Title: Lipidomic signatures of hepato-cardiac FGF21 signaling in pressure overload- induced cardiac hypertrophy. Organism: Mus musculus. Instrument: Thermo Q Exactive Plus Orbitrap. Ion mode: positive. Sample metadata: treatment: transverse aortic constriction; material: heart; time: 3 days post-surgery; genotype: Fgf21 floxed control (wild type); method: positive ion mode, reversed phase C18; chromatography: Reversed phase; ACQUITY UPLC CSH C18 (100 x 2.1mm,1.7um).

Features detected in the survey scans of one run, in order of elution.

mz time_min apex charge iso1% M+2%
839.574 6.16 7.3e4 - - -
306.190 6.16 6.7e4 - - -
882.599 6.18 9.7e5 1 63 -
893.636 6.18 2.4e5 - - -
814.604 6.18 1.7e5 1 50 -
460.268 6.18 1.2e5 - - -
474.284 6.18 1.2e5 - - -
226.180 6.18 1.2e5 - - -
404.263 6.18 1.2e5 - - -
360.237 6.18 1.1e5 - - -
348.237 6.18 1.1e5 - - -
364.232 6.18 1.1e5 - - -
366.248 6.18 1.0e5 - - -
432.294 6.18 1.0e5 - - -
332.206 6.18 9.9e4 - - -
446.310 6.18 9.6e4 - - -
352.232 6.18 9.3e4 - - -
378.248 6.18 8.5e4 - - -
961.736 6.18 8.3e4 - - -
416.300 6.18 8.2e4 - - -
358.367 6.18 6.7e4 - - -
350.216 6.18 6.4e4 - - -
246.242 6.18 6.1e4 - - -
601.518 6.20 7.3e5 1 42 -
740.559 6.20 5.1e5 - - -
695.484 6.20 3.8e5 2 86 -
563.503 6.20 3.6e5 1 35 -
762.505 6.20 3.0e5 - - -
339.288 6.20 2.9e5 1 22 -
714.543 6.20 1.6e5 - - -
866.607 6.20 1.3e5 - - -
502.315 6.20 1.3e5 - - -
229.227 6.20 1.2e5 - - -
402.284 6.20 1.0e5 - - -
418.279 6.20 9.6e4 - - -
473.264 6.20 8.4e4 - - -
330.336 6.20 8.2e4 - - -
400.268 6.20 7.4e4 - - -
372.273 6.20 6.6e4 - - -
385.272 6.23 1.0e6 - - -
766.574 6.23 1.0e6 1 57 -
820.580 6.23 1.0e6 - - -
584.297 6.23 7.8e5 - - -
566.287 6.23 6.3e5 - - -
440.357 6.23 1.7e5 - - -
690.543 6.23 1.5e5 - - -
911.560 6.27 1.2e6 1 67 -
560.901 6.27 6.3e5 2 56 -
525.379 6.27 5.9e5 - - -
850.603 6.27 4.5e5 - - -
525.044 6.27 3.7e5 - - -
226.119 6.30 4.0e5 - - -
807.316 6.32 1.0e6 - - -
805.812 6.32 8.8e5 - - -
201.514 6.32 3.4e5 - - -
374.270 6.32 2.6e5 - - -
805.575 6.35 7.9e5 - - -
716.558 6.35 6.1e5 - - -
764.556 6.37 1.3e6 1 57 -
425.320 6.37 4.5e5 - - -
202.016 6.37 3.2e5 - - -
201.763 6.39 1.4e6 - - -
637.477 6.40 4.1e5 - - -
718.536 6.43 4.7e5 1 68 -
806.816 6.43 4.4e5 - - -
781.556 6.43 3.2e5 - - -
718.517 6.43 3.0e5 - - -
1221.339 6.43 1.9e5 - - -
1237.810 6.45 3.1e5 2 116 -
791.541 6.45 3.1e5 - - -
835.024 6.45 2.5e5 - - -
194.117 6.45 2.1e5 - - -
195.122 6.45 1.7e5 - - -
758.562 6.46 1.6e5 - - -
572.436 6.46 1.4e5 - - -
817.592 6.48 3.0e5 - - -
916.707 6.48 2.7e5 - - -
848.033 6.48 1.4e5 - - -
817.555 6.48 1.2e5 - - -
658.539 6.48 1.1e5 - - -
790.538 6.49 4.4e5 - - -
844.521 6.49 3.9e5 1 47 -
204.854 6.49 2.4e5 - - -
440.357 6.49 1.5e5 - - -
789.525 6.49 1.4e5 - - -
204.977 6.49 1.3e5 - - -
222.148 6.49 1.2e5 - - -
768.553 6.49 1.2e5 - - -
204.981 6.49 9.5e4 - - -
575.501 6.49 8.5e4 - - -
577.518 6.51 2.7e5 1 54 -
810.559 6.51 2.7e5 - - -
773.578 6.51 1.5e5 - - -
814.536 6.51 1.2e5 - - -
204.974 6.51 7.1e4 - - -
205.105 6.51 6.6e4 - - -
198.148 6.51 6.4e4 - - -
169.169 6.53 8.2e5 - - -
747.514 6.53 4.4e5 - - -
338.341 6.53 2.0e5 - - -
1250.815 6.53 1.7e5 2 126 -
283.174 6.53 1.3e5 - - -
204.852 6.53 1.3e5 - - -
372.222 6.53 9.5e4 - - -
208.269 6.53 6.2e4 - - -
870.540 6.55 2.1e5 - - -
195.122 6.55 1.6e5 - - -
158.154 6.55 1.5e5 - - -
438.378 6.55 1.4e5 - - -
204.983 6.55 1.0e5 - - -
690.543 6.55 1.0e5 - - -
468.389 6.55 9.5e4 - - -
1263.821 6.55 7.8e4 - - -
828.531 6.56 4.5e5 1 70 -
752.520 6.56 2.3e5 1 61 -
866.627 6.56 1.7e5 - - -
484.383 6.56 1.4e5 - - -
616.462 6.56 1.1e5 - - -
208.133 6.56 8.3e4 - - -
846.561 6.58 1.5e5 - - -
831.554 6.58 1.5e5 - - -
389.396 6.58 1.3e5 - - -
424.362 6.58 1.3e5 - - -
855.547 6.58 1.0e5 - - -
213.159 6.58 7.8e4 - - -
394.352 6.58 7.5e4 - - -
376.268 6.58 6.5e4 - - -
651.534 6.59 8.6e5 - - -
439.996 6.59 6.3e5 - - -
228.232 6.59 1.8e5 - - -
924.650 6.59 1.7e5 - - -
735.572 6.59 1.1e5 - - -
871.541 6.59 9.2e4 - - -
895.615 6.59 8.5e4 - - -
196.133 6.59 8.2e4 - - -
269.247 6.59 7.3e4 - - -
275.277 6.59 7.1e4 - - -
502.373 6.59 6.9e4 - - -
171.185 6.60 5.6e5 - - -
178.159 6.60 1.5e5 - - -
890.615 6.60 1.4e5 - - -
949.662 6.60 1.1e5 - - -
751.571 6.60 1.1e5 - - -
226.180 6.60 1.1e5 - - -
965.692 6.60 8.4e4 - - -
672.496 6.60 7.9e4 - - -
425.490 6.60 7.8e4 - - -
890.637 6.61 9.8e5 1 55 18
164.143 6.61 4.3e5 - - -
774.543 6.61 2.4e5 1 46 -
162.076 6.61 2.2e5 - - -
791.710 6.61 1.4e5 - - -
458.471 6.61 1.0e5 - - -
661.528 6.61 9.3e4 - - -
210.196 6.61 9.2e4 - - -
238.227 6.61 8.1e4 - - -
659.491 6.63 1.1e6 2 78 -
858.522 6.63 6.5e5 1 45 -
440.330 6.63 4.7e5 3 56 -
793.592 6.63 4.6e5 1 31 -
1317.973 6.63 2.1e5 1 83 -
589.518 6.63 1.7e5 1 54 -
793.721 6.63 1.3e5 1 50 -
180.138 6.63 1.3e5 - - -
702.506 6.63 1.3e5 - - -
195.122 6.63 1.2e5 - - -
152.070 6.63 1.1e5 - - -
346.221 6.63 9.8e4 - - -
512.415 6.63 9.5e4 - - -
286.310 6.63 8.8e4 - - -
230.247 6.63 7.6e4 - - -
227.127 6.63 7.2e4 - - -
847.564 6.63 7.0e4 - - -
344.242 6.63 7.0e4 - - -
747.542 6.63 6.4e4 - - -
167.154 6.65 7.3e5 - - -
809.559 6.65 4.8e5 - - -
911.574 6.65 4.7e5 1 45 -
652.537 6.65 3.7e5 1 25 -
876.621 6.65 1.4e5 1 88 -
796.577 6.65 1.3e5 - - -
937.664 6.65 1.3e5 1 69 -
330.248 6.65 9.0e4 - - -
891.619 6.65 8.9e4 - - -
940.682 6.65 8.8e4 - - -
378.248 6.65 7.1e4 - - -
390.248 6.65 6.3e4 - - -
923.648 6.66 2.8e5 - - -
864.601 6.66 2.4e5 1 50 -
346.309 6.66 1.8e5 - - -
536.164 6.66 1.7e5 1 41 -
152.107 6.66 1.3e5 - - -
486.354 6.66 1.1e5 - - -
360.237 6.66 9.3e4 - - -
819.571 6.66 8.1e4 - - -
460.268 6.66 7.4e4 - - -
474.284 6.66 7.3e4 - - -
258.278 6.66 6.9e4 - - -
229.227 6.66 6.5e4 - - -
169.170 6.68 8.9e5 - - -
